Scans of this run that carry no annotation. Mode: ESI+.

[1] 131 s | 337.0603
203.0879[100.0];247.0984[89.1];204.0278[71.4];217.0507[63.8];279.1307[61.8];175.0578[21.6]
233.0848[19.2];293.1355[13.0];221.0754[11.4];291.1047[11.0];132.1060[7.9];138.0896[6.6]
275.0989[6.4];146.0676[4.4]

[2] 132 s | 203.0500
172.0781[100.0];143.0302[69.9];158.1268[68.4];185.0729[44.8];116.1185[40.5];100.1225[31.3]
133.1724[22.6];146.1530[19.1];70.0505[15.6];159.0812[14.1];161.0533[10.8];113.0258[4.9]
186.0339[4.2]

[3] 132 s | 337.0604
203.1289[100.0];247.1095[91.9];204.0629[75.2];217.1121[65.0];279.1613[64.6];175.0993[22.8]
233.1221[21.1];293.1619[11.9];221.1411[11.0];291.1355[10.7];132.0750[7.6];138.1108[7.4]
275.1700[7.3];146.1663[4.5];178.0984[4.2]

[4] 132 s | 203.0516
172.1418[100.0];143.0325[45.0];185.0957[44.2];158.1736[30.4];116.1165[25.4];186.1030[22.5]
114.1504[13.4];150.0275[11.6];175.0272[11.6];126.1597[11.5];146.0762[9.7];72.0524[9.0]
173.1237[5.6];130.0853[5.5]

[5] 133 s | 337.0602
203.0884[100.0];247.1145[89.0];204.0334[68.9];217.0740[65.2];279.1370[60.1];175.0874[23.7]
233.0949[19.1];293.1595[11.6];221.0720[11.3];291.1263[11.0];132.0412[8.6];275.1612[8.2]
138.1095[7.6];146.0510[5.2];178.0666[4.5]

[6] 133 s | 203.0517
158.1466[100.0];172.1845[71.4];185.1084[66.3];143.0193[35.3];175.0284[32.0];133.1293[22.4]
143.9839[17.2];113.1181[12.8];114.0592[8.0];171.0469[7.4];132.0339[7.2];131.1169[4.2]
149.9734[4.0]

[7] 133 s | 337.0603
203.0999[100.0];247.1418[87.9];204.0466[70.4];217.1121[64.0];279.1632[60.2];175.1041[23.4]
233.1220[20.6];221.1057[11.1];291.1425[10.9];293.1434[10.7];275.1300[7.1];138.1799[6.9]
132.0634[6.8];146.1561[4.5];178.0505[4.2]

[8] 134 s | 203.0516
185.2266[100.0];158.1649[68.9];172.1827[64.0];116.1389[50.7];143.0777[39.2];175.1845[33.6]
160.1608[25.2];125.1578[22.6];159.1143[19.0];133.1409[16.2];70.0500[12.1];146.0187[11.3]
115.0877[7.9];144.1366[6.2];149.9678[5.0];119.1322[4.5];147.1400[4.4]

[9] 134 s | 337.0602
203.1129[100.0];247.1264[89.8];204.0463[75.1];217.0988[66.2];279.1467[64.3];175.0897[23.0]
233.1090[20.2];221.1030[11.9];293.1727[11.1];291.1390[10.3];132.0291[8.6];275.2048[8.2]
138.1246[7.8];178.0935[4.7];146.0602[4.1]

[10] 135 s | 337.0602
203.0616[100.0];247.0969[88.8];204.0000[69.6];279.1010[64.4];217.0501[61.6];175.0608[22.5]
233.0619[19.3];221.0732[13.0];293.1447[12.3];291.0898[9.7];132.0312[7.3];275.1118[7.2]
138.0887[6.6];146.0603[4.5];178.0138[4.3]

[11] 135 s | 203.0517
185.1496[100.0];143.0748[91.2];158.1808[79.2];172.0827[72.9];116.1584[69.2];159.1111[53.2]
175.1730[42.7];100.1086[38.2];115.1366[25.4];114.1175[15.7];157.0978[11.7];113.1259[10.9]
160.1443[10.4];140.1722[8.8];150.0710[8.0];63.0234[8.0];155.1699[7.3];188.1413[7.0]
161.1788[6.7];145.8919[6.3];186.0796[6.2];147.9688[5.8];149.0876[5.3]

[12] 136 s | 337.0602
203.0881[100.0];247.1216[91.6];204.0197[71.2];279.0983[62.5];217.0916[62.0];175.1033[23.0]
233.0797[19.3];221.0749[11.8];293.1421[11.1];291.1056[9.7];132.0383[6.9];138.0914[6.6]
275.1402[6.2];146.0667[4.3]

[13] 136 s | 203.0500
158.1129[100.0];185.1442[86.4];143.0541[84.3];116.1442[71.0];100.1399[68.0];88.1240[46.4]
160.0583[33.0];159.1178[27.7];133.0874[26.2];175.1490[22.5];115.1261[20.4];113.1119[17.6]
146.1611[14.2];130.1281[12.2];161.1278[12.1];149.1718[9.0];150.1500[8.5];157.1255[7.6]
166.1003[7.1];144.0915[5.8];145.1848[4.5]

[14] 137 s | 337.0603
203.0679[100.0];247.0831[88.9];204.0057[75.6];279.0877[65.4];217.0650[64.6];175.0587[24.4]
233.0844[19.3];221.0812[12.0];293.1116[11.7];291.1028[9.9];132.0226[8.6];138.0818[7.7]
275.0946[6.5];178.0199[5.4];146.0720[5.1]

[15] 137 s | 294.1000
160.1153[100.0];161.0732[76.1];132.1208[18.9];248.1737[13.8];133.1152[10.1];247.1474[6.2]

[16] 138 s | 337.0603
203.1216[100.0];247.1205[90.0];204.0496[73.2];217.0992[65.5];279.1357[64.8];175.0664[20.9]
233.1091[19.0];221.1205[12.5];293.1686[11.7];291.0937[9.9];138.1166[7.4];132.0513[7.2]
275.1578[6.2];146.0962[4.2]

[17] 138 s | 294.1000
160.0453[100.0];161.0312[57.7];132.0649[18.1];248.0979[9.7];247.1089[7.0];133.0980[6.9]

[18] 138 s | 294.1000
160.0705[100.0];161.0506[62.9];132.0710[17.0];248.1159[8.7];133.1056[7.8];247.1475[7.0]

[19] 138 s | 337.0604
203.1071[100.0];247.1494[90.3];204.0234[71.2];279.1254[62.7];217.0859[62.2];175.0746[22.1]
233.0971[19.4];221.0896[12.1];293.1676[12.0];291.1225[10.1];138.1190[7.7];132.0473[7.2]
275.1166[5.3];146.0790[4.6]

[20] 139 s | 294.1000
160.1256[100.0];161.0643[56.2];132.0847[17.0];248.1595[9.1];247.1385[7.7];133.0951[6.7]

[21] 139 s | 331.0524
287.1532[100.0];269.1432[29.5];225.1178[15.4]

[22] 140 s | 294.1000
160.1242[100.0];161.0896[79.1];132.0932[17.5];248.1563[11.4];133.1131[8.8];247.1523[6.1]

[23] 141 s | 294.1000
160.0936[100.0];161.0489[78.6];132.0816[18.1];248.1088[11.7];133.0768[9.7];247.1236[5.8]

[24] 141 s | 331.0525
287.0917[100.0];269.0846[25.6];225.0345[11.5]

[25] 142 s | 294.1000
160.0667[100.0];161.0624[73.8];132.0866[17.5];248.1644[12.3];133.1076[8.8];247.1348[5.7]

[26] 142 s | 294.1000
160.0231[100.0];161.0586[64.5];132.0971[17.5];248.1106[9.6];133.0870[7.5];247.1340[6.7]

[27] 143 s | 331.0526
287.1474[100.0];269.0800[30.2];225.0716[13.8]

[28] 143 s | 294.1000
160.1417[100.0];161.0927[82.5];132.1149[17.7];248.2069[11.8];133.1307[10.2];247.1613[5.8]

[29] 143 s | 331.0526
287.1043[100.0];269.0508[32.4];225.0478[11.9];271.1670[4.3]

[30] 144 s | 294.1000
160.1024[100.0];161.0853[65.2];132.1421[17.6];248.1696[9.7];133.0984[8.3];247.1507[6.9]

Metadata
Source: Homo sapiens
Mass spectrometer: LTQ Orbitrap Velos (Thermo Scientific)
Material: maternal plasma
Title: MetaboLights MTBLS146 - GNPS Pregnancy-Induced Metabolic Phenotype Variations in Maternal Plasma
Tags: Homo sapiens
